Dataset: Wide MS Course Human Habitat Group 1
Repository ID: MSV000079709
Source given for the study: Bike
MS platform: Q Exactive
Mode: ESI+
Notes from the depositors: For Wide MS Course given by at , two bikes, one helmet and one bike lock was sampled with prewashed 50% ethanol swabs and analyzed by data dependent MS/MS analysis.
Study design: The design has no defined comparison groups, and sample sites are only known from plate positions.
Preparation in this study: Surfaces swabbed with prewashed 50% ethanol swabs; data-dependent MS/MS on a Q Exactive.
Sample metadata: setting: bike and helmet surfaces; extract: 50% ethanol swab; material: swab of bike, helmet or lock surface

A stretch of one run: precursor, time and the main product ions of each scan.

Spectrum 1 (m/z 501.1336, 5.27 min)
[77.0159, 9.7] [87.0446, 3.3] [89.0602, 6.8] [98.9846, 53.1] [99.0809, 3.2] [133.0860, 4.3] [135.0572, 36.0] [137.0541, 5.6] [139.0155, 100.0] [174.9921, 15.3] [193.0991, 3.5] [215.0233, 19.3] [217.0205, 3.0] [250.9999, 4.3] [273.0647, 3.8] [309.0418, 4.3] [447.3475, 3.8]

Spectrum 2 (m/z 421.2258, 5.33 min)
[146.9817, 11.6] [221.0547, 3.8] [321.1434, 10.2] [341.2659, 100.0] [342.2692, 24.4] [421.2319, 31.3]

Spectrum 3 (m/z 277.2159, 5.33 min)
[79.0548, 43.3] [81.0340, 30.7] [81.0704, 86.2] [91.0547, 28.6] [93.0703, 76.7] [95.0496, 39.7] [95.0859, 70.3] [105.0702, 31.3] [107.0859, 59.4] [109.1015, 44.1] [119.0857, 28.7] [121.1014, 40.2] [133.1012, 38.5] [135.1168, 36.6] [149.0232, 44.4] [151.1117, 54.2] [179.1067, 31.6] [235.1691, 100.0]

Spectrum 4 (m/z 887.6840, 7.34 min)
[87.0448, 1.1] [89.0604, 0.8] [99.0816, 0.8] [101.0605, 1.2] [115.0761, 1.5] [117.0919, 3.4] [165.8853, 0.8] [175.1347, 1.2] [181.0330, 0.8] [546.4024, 0.9] [865.1076, 1.2] [887.6826, 100.0]

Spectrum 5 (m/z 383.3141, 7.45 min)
[80.9485, 8.4] [81.0709, 1.2] [83.0867, 2.0] [95.0866, 1.2] [97.1023, 3.7] [98.9857, 7.0] [109.1030, 1.2] [121.1027, 1.3] [135.1177, 1.4] [174.9941, 1.5] [214.2546, 1.9] [308.9057, 1.4] [315.1943, 2.7] [321.3180, 1.4] [336.8968, 1.8] [338.3411, 8.2] [343.2268, 6.0] [383.3134, 100.0]

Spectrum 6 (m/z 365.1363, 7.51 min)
[89.0609, 10.5] [90.9778, 4.2] [110.0729, 4.8] [151.0977, 5.7] [184.8912, 5.6] [316.7859, 3.2] [353.1550, 3.2] [365.1358, 100.0]

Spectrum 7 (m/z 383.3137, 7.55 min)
[80.9492, 9.4] [81.0711, 1.7] [82.0239, 1.5] [85.0774, 1.5] [90.9778, 2.0] [97.1026, 1.8] [98.9855, 9.4] [112.0878, 1.8] [123.1182, 2.3] [174.9940, 2.3] [214.2565, 1.9] [315.1978, 2.8] [336.9008, 2.1] [337.8989, 1.8] [338.3466, 8.6] [339.3517, 2.0] [343.2254, 4.8] [383.3137, 100.0]

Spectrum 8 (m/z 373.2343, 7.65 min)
[80.9490, 3.5] [90.9771, 67.1] [327.1925, 6.9] [327.2267, 100.0] [328.2354, 16.0] [373.2383, 25.4]

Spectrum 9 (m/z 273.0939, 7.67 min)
[80.9490, 3.3] [97.0658, 2.6] [97.0773, 3.0] [109.0777, 7.0] [110.0729, 6.7] [136.0882, 6.8] [139.0170, 3.2] [148.0881, 3.4] [149.0838, 3.1] [150.1045, 8.6] [151.0991, 3.2] [165.0103, 3.8] [174.0112, 6.7] [177.1158, 3.4] [189.1147, 3.2] [232.0722, 3.5] [233.0791, 2.6] [273.0941, 100.0]

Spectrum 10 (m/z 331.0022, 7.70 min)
[98.9846, 100.0] [100.9900, 3.2] [149.0598, 10.7] [174.9926, 4.1] [176.9891, 10.4] [207.1271, 3.9]

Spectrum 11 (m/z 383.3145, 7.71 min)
[80.9492, 11.4] [81.0711, 2.0] [90.9779, 4.9] [95.0868, 1.3] [98.9854, 5.4] [112.0879, 1.2] [191.1062, 1.2] [212.1822, 1.3] [218.8713, 1.9] [308.9040, 1.5] [315.1954, 5.4] [316.8255, 1.4] [321.3177, 1.7] [336.8976, 2.2] [338.3478, 7.6] [339.3513, 1.9] [343.2276, 7.0] [383.3134, 100.0]

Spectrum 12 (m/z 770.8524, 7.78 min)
[80.9491, 9.5] [90.9781, 36.5] [158.9641, 40.5] [216.9258, 9.6] [226.9311, 5.3] [226.9513, 100.0] [286.9902, 33.2] [294.9436, 8.7] [296.8696, 9.1] [362.9271, 24.4] [397.2062, 3.1] [430.9216, 12.3] [634.4817, 3.2] [691.5096, 15.1] [692.5132, 8.6] [734.3958, 3.5]
